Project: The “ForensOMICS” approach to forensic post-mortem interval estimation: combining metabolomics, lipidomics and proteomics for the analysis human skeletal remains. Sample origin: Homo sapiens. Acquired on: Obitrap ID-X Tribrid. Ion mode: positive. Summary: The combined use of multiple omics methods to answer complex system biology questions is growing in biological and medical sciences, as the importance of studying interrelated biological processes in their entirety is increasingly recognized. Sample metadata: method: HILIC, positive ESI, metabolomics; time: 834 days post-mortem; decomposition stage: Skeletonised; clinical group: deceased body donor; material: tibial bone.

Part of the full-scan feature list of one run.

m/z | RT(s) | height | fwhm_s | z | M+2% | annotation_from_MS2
653.4610 | 124 | 6.9e5 | 4 | 2 | - |
513.3652 | 124 | 4.0e5 | 4 | 3 | - |
513.3205 | 124 | 5.0e5 | 4 | 2 | - |
750.0386 | 124 | 4.3e5 | 3 | - | - |
533.7161 | 125 | 1.3e7 | 4 | 3 | - |
675.4740 | 125 | 8.9e5 | 3 | 2 | - |
791.5571 | 126 | 4.6e7 | 3 | 2 | - |
755.5285 | 126 | 3.9e7 | 3 | 2 | - |
813.5700 | 126 | 3.6e7 | 3 | 2 | - |
733.5158 | 126 | 3.6e7 | 3 | 2 | - |
548.3914 | 126 | 2.2e7 | 4 | 3 | - |
510.0316 | 126 | 1.3e6 | 6 | - | - |
226.1793 | 126 | 9.1e5 | 4 | - | - |
697.4873 | 126 | 7.5e5 | 5 | 2 | - |
542.7163 | 126 | 7.4e5 | 5 | - | - |
528.0406 | 126 | 7.1e5 | 5 | - | - |
535.3337 | 126 | 6.2e5 | 3 | 2 | - |
828.0866 | 126 | 5.1e5 | 4 | - | - |
783.5581 | 126 | 4.9e5 | 5 | 2 | - |
805.5718 | 126 | 3.8e5 | 5 | 2 | - |
557.3464 | 126 | 4.4e5 | 4 | 2 | - |
577.7419 | 127 | 2.2e7 | 4 | 3 | - |
563.0665 | 127 | 2.2e7 | 4 | 3 | - |
835.5831 | 127 | 2.1e7 | 4 | 2 | - |
777.5414 | 127 | 2.1e7 | 4 | 2 | - |
858.0973 | 127 | 1.7e7 | 4 | - | - |
799.5542 | 127 | 1.6e7 | 4 | 2 | - |
539.0477 | 127 | 1.4e7 | 4 | 3 | - |
524.3725 | 127 | 9.6e6 | 4 | 3 | - |
173.4617 | 127 | 2.6e6 | 3 | - | - |
509.6970 | 127 | 1.7e6 | 5 | - | - |
557.3910 | 127 | 8.6e5 | 3 | 3 | - |
510.3659 | 127 | 8.5e5 | 4 | - | - |
719.5001 | 127 | 7.5e5 | 4 | 2 | - |
126.0544 | 127 | 7.1e5 | 8 | - | - | C6H8NO2+
849.5982 | 127 | 6.9e5 | 4 | 1 | - |
528.3751 | 127 | 6.1e5 | 4 | - | - |
741.5128 | 127 | 6.0e5 | 4 | 2 | - |
548.0487 | 127 | 5.6e5 | 4 | - | - |
579.3582 | 127 | 5.3e5 | 3 | - | - |
556.4036 | 127 | 5.0e5 | 3 | - | - |
601.3722 | 127 | 4.7e5 | 3 | - | - |
518.6971 | 127 | 4.7e5 | 4 | - | - |
543.0514 | 128 | 5.5e5 | 5 | 3 | - |
572.0678 | 128 | 6.7e5 | 3 | 3 | - |
592.4173 | 129 | 2.3e7 | 3 | 3 | - |
607.0927 | 129 | 2.2e7 | 3 | 3 | - |
879.6088 | 129 | 2.0e7 | 2 | 2 | - |
857.5957 | 129 | 1.9e7 | 4 | 1 | 7 |
821.5674 | 129 | 1.8e7 | 3 | 2 | - |
553.7230 | 129 | 1.7e7 | 3 | 3 | - |
568.3981 | 129 | 1.6e7 | 3 | 3 | - |
843.5800 | 129 | 1.5e7 | 2 | 2 | - |
901.6220 | 129 | 1.3e7 | 3 | 2 | - |
583.0735 | 129 | 9.8e6 | 5 | 3 | - |
865.5934 | 129 | 7.3e6 | 4 | 2 | - |
859.1001 | 129 | 4.3e6 | 4 | - | - |
622.7710 | 129 | 2.4e6 | 6 | - | - |
540.3853 | 129 | 9.3e5 | 4 | - | - |
533.3721 | 129 | 7.6e5 | 3 | - | - |
586.7406 | 129 | 6.8e5 | 4 | 3 | - |
763.5257 | 129 | 6.1e5 | 2 | 2 | - |
785.5394 | 129 | 5.9e5 | 2 | 2 | - |
562.7241 | 129 | 5.8e5 | 2 | - | - |
212.1637 | 129 | 5.7e5 | 3 | - | - | C12H22NO2+
505.3884 | 129 | 5.1e5 | 7 | - | - |
894.1249 | 129 | 4.6e5 | 3 | - | - |
772.4662 | 129 | 4.5e5 | 3 | - | - |
600.4292 | 129 | 4.4e5 | 3 | - | - |
623.3848 | 129 | 4.2e5 | 2 | 2 | - |
513.3849 | 129 | 4.1e5 | 3 | - | - |
601.4154 | 129 | 3.7e5 | 4 | 3 | - |
923.6353 | 129 | 5.3e6 | 6 | 2 | - |
622.4369 | 129 | 5.0e6 | 6 | - | - |
173.4599 | 130 | 9.3e5 | 5 | - | - |
621.7680 | 131 | 7.8e6 | 6 | 3 | - |
126.0544 | 131 | 6.4e5 | 8 | 1 | - | C6H8NO2+
326.3769 | 132 | 8.9e6 | 3 | 1 | 4 |
623.1053 | 132 | 5.9e5 | 4 | - | - |
209.1375 | 132 | 3.9e5 | 3 | - | - |
636.4438 | 133 | 4.9e6 | 6 | 3 | - |
597.7492 | 133 | 4.5e6 | 5 | 3 | - |
612.4247 | 133 | 3.0e6 | 6 | 3 | - |
887.6066 | 133 | 2.8e6 | 5 | 2 | - |
945.6487 | 133 | 2.5e6 | 5 | 2 | - |
909.6203 | 133 | 1.6e6 | 6 | 2 | - |
332.3301 | 133 | 9.2e5 | 2 | 1 | - |
652.4563 | 133 | 3.7e5 | 5 | - | - |
304.2989 | 133 | 3.2e6 | 3 | 1 | - |
298.3459 | 133 | 7.3e5 | 3 | 1 | - | C20H44N+
270.1439 | 133 | 4.4e5 | 6 | - | - | C12H20N3O4+
242.2834 | 135 | 5.2e6 | 3 | 1 | 1 | C16H36N+
130.1585 | 135 | 6.0e5 | 11 | - | - |
651.1193 | 136 | 3.3e6 | 6 | 3 | - |
967.6623 | 136 | 1.7e6 | 4 | 2 | - |
990.1771 | 136 | 1.2e6 | 5 | 2 | - |
666.1290 | 136 | 2.6e6 | 6 | 1 | - |
627.1001 | 136 | 2.4e6 | 6 | 3 | - |
666.4635 | 136 | 1.6e6 | 6 | - | - |
931.6333 | 136 | 1.3e6 | 5 | 2 | - |
